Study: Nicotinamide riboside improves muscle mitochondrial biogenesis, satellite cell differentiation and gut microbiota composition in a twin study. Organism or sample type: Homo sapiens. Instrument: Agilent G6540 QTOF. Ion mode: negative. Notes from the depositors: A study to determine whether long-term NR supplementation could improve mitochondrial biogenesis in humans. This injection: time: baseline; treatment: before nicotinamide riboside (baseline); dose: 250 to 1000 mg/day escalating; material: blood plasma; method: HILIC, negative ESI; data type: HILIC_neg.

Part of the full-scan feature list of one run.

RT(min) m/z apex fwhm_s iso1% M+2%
3.84 619.003 9.6e2 23 - -
3.84 302.994 8.6e2 7 - -
3.84 721.002 8.1e2 13 - -
3.84 717.001 7.9e2 24 - -
3.85 392.991 1.0e3 9 - -
3.85 298.996 9.9e2 35 - -
3.85 452.989 9.6e2 4 - -
3.85 402.994 9.2e2 13 - -
3.85 613.007 9.2e2 6 - -
3.86 396.995 1.2e3 12 - -
3.86 283.000 1.1e3 17 - -
3.86 338.996 1.0e3 12 - -
3.86 715.008 9.6e2 9 - -
3.86 849.002 9.3e2 29 - -
3.86 236.981 8.8e2 6 - -
3.86 404.997 8.7e2 2 - -
3.86 601.004 8.5e2 6 - -
3.87 645.002 9.7e2 30 - -
3.87 422.996 9.5e2 7 - -
3.87 426.983 8.8e2 6 - -
3.87 476.998 8.7e2 7 - -
3.87 607.003 8.0e2 6 - -
3.88 553.002 1.1e3 12 - -
3.88 152.048 1.0e3 4 - -
3.88 452.999 9.9e2 5 - -
3.88 364.993 8.0e2 7 - -
3.89 538.997 1.2e3 32 - -
3.89 418.993 1.2e3 6 - -
3.89 482.997 1.1e3 29 - -
3.90 622.995 1.1e3 24 - -
3.90 542.997 1.0e3 9 - -
3.90 546.998 9.6e2 23 - -
3.90 442.998 8.2e2 6 - -
3.91 314.991 1.1e3 24 - -
3.91 769.008 8.5e2 10 - -
3.91 690.998 8.5e2 10 - -
3.92 454.995 1.1e3 7 - -
3.92 292.991 1.1e3 9 - -
3.92 341.002 9.8e2 5 - -
3.92 544.990 9.5e2 15 - -
3.92 380.989 9.3e2 9 - -
3.92 330.994 8.8e2 7 - -
3.92 428.997 8.8e2 8 - -
3.92 672.999 8.7e2 15 - -
3.92 274.991 8.1e2 9 - -
3.92 1033.993 7.9e2 29 - -
3.93 465.000 1.0e3 42 - -
3.93 416.995 1.0e3 4 - -
3.93 479.000 9.7e2 20 - -
3.93 665.000 9.1e2 44 - -
3.93 561.002 9.1e2 4 - -
3.93 789.008 8.7e2 10 - -
3.93 262.994 8.2e2 13 - -
3.94 550.998 1.2e3 42 - -
3.94 450.993 1.1e3 9 - -
3.94 611.000 1.0e3 58 - -
3.94 637.002 9.8e2 18 - -
3.94 857.012 9.5e2 12 - -
3.94 316.992 9.3e2 9 - -
3.94 562.997 8.8e2 20 - -
3.95 590.994 1.1e3 35 - -
3.95 572.999 1.0e3 29 - -
3.95 526.995 9.7e2 16 - -
3.95 661.003 9.4e2 7 - -
3.95 474.992 9.0e2 3 - -
3.95 424.997 9.0e2 4 - -
3.95 694.993 8.0e2 4 - -
3.96 724.999 9.3e2 6 - -
3.96 286.990 8.5e2 6 - -
3.96 634.996 8.4e2 7 - -
3.96 585.005 8.3e2 4 - -
3.96 609.001 8.1e2 13 - -
3.98 396.997 1.2e3 13 - -
3.98 616.999 1.1e3 53 - -
3.98 556.998 1.1e3 27 - -
3.98 354.992 1.1e3 11 - -
3.98 332.999 1.0e3 4 - -
3.98 500.994 9.8e2 19 - -
3.98 553.002 8.6e2 4 - -
3.98 352.990 8.5e2 8 - -
3.99 602.999 1.0e3 65 - -
3.99 529.001 9.8e2 12 - -
3.99 230.989 9.6e2 9 - -
3.99 733.001 8.9e2 9 - -
3.99 717.002 8.3e2 8 - -
3.99 877.006 8.0e2 18 - -
4.00 356.994 1.1e3 22 - -
4.00 394.986 1.1e3 6 - -
4.00 534.997 1.1e3 29 - -
4.00 428.991 9.5e2 14 - -
4.00 436.999 9.2e2 15 - -
4.00 688.997 8.9e2 22 - -
4.00 368.996 8.8e2 3 - -
4.00 578.996 8.2e2 3 - -
4.00 362.992 8.1e2 16 - -
4.01 424.991 1.2e3 35 - -
4.01 372.995 1.1e3 15 - -
4.01 719.001 9.3e2 14 - -
4.01 683.002 9.3e2 21 - -
4.01 772.997 8.4e2 9 - -
4.02 470.997 1.2e3 16 - -
4.02 316.989 1.1e3 7 - -
4.02 648.998 1.0e3 32 - -
4.02 645.006 1.0e3 5 - -
4.02 787.003 1.0e3 8 - -
4.02 593.001 9.3e2 22 - -
4.02 569.003 9.2e2 20 - -
4.02 280.986 9.0e2 23 - -
4.02 742.999 8.7e2 10 - -
4.02 364.991 8.2e2 7 - -
4.02 831.002 8.0e2 41 - -
4.03 506.994 1.2e3 37 - -
4.03 680.998 1.0e3 34 - -
4.03 340.997 1.0e3 4 - -
4.03 552.994 9.7e2 13 - -
4.03 480.993 9.2e2 17 - -
4.03 737.004 8.7e2 37 - -
4.03 671.000 8.5e2 21 - -
4.03 366.991 8.4e2 9 - -
4.03 759.003 8.1e2 24 - -
4.03 247.002 8.0e2 5 - -
4.04 386.988 1.1e3 9 - -
4.04 692.999 1.1e3 30 - -
4.04 330.999 1.1e3 10 - -
4.04 587.000 9.8e2 36 - -
4.04 332.996 9.5e2 5 - -
4.04 600.997 9.1e2 24 - -
4.04 250.992 8.4e2 11 - -
4.04 604.993 7.9e2 6 - -
4.05 368.984 1.3e3 9 - -
4.05 458.993 1.2e3 23 - -
4.05 414.997 1.1e3 17 - -
4.05 400.993 1.1e3 18 - -
4.05 584.995 1.1e3 23 - -
4.05 625.001 1.1e3 12 - -
4.05 412.996 1.0e3 11 - -
4.05 751.005 8.6e2 28 - -
4.05 242.989 8.5e2 11 - -
4.05 771.010 8.1e2 17 - -
4.05 1035.001 8.0e2 10 - -
4.05 610.997 7.9e2 8 - -
4.06 660.996 9.4e2 8 - -
4.06 729.002 9.4e2 45 - -
4.06 755.001 9.1e2 67 - -
4.06 636.998 8.9e2 6 - -
4.06 807.006 8.8e2 29 - -
4.06 579.004 8.8e2 7 - -
4.06 703.000 8.6e2 7 - -
4.06 815.007 8.5e2 34 - -
4.06 889.006 8.3e2 39 - -
4.07 420.995 1.1e3 26 - -
4.07 558.997 1.0e3 24 - -
4.07 130.993 9.1e2 50 - -
4.07 460.993 8.9e2 18 - -
4.07 684.995 8.9e2 6 - -
4.07 853.005 8.9e2 20 - -
4.07 662.997 8.6e2 6 - -
4.07 712.999 8.5e2 23 - -
4.08 769.000 9.7e2 30 - -
4.09 481.001 1.1e3 4 - -
4.09 392.987 1.1e3 7 - -
4.09 626.996 1.0e3 7 - -
4.09 496.998 9.9e2 34 - -
4.09 651.003 9.1e2 4 - -
4.09 753.004 8.3e2 12 - -
4.09 808.998 8.3e2 12 - -
4.09 398.992 7.9e2 2 - -
4.10 484.991 1.1e3 4 - -
4.10 448.998 1.0e3 17 - -
4.10 486.999 9.7e2 6 - -
4.10 616.996 8.6e2 6 - -
4.10 797.005 8.3e2 23 - -
4.10 634.999 8.3e2 19 - -
4.10 733.007 8.1e2 17 - -
4.10 686.998 7.9e2 4 - -
4.11 437.001 1.0e3 6 - -
4.11 571.002 8.4e2 6 - -
4.11 442.990 8.3e2 8 - -
4.12 423.000 1.0e3 12 - -
4.12 452.993 1.0e3 15 - -
4.12 518.997 9.9e2 30 - -
4.12 698.999 8.4e2 10 - -
4.13 259.002 1.1e3 14 - -
4.13 512.998 1.0e3 26 - -
4.13 648.993 1.0e3 6 - -
4.13 476.991 9.9e2 20 - -
4.13 875.009 8.9e2 12 - -
4.13 650.994 8.8e2 15 - -
4.13 330.992 8.7e2 13 - -
4.13 765.007 8.3e2 10 - -
4.13 825.005 8.2e2 17 - -
4.14 426.989 1.2e3 24 - -
4.14 661.003 1.1e3 14 - -
4.14 556.992 1.1e3 10 - -
4.14 306.998 1.0e3 7 - -
4.14 633.002 1.0e3 52 - -
4.14 644.996 1.0e3 37 - -
4.14 274.996 9.2e2 4 - -
4.14 763.008 9.2e2 9 - -
4.14 620.998 9.2e2 29 - -
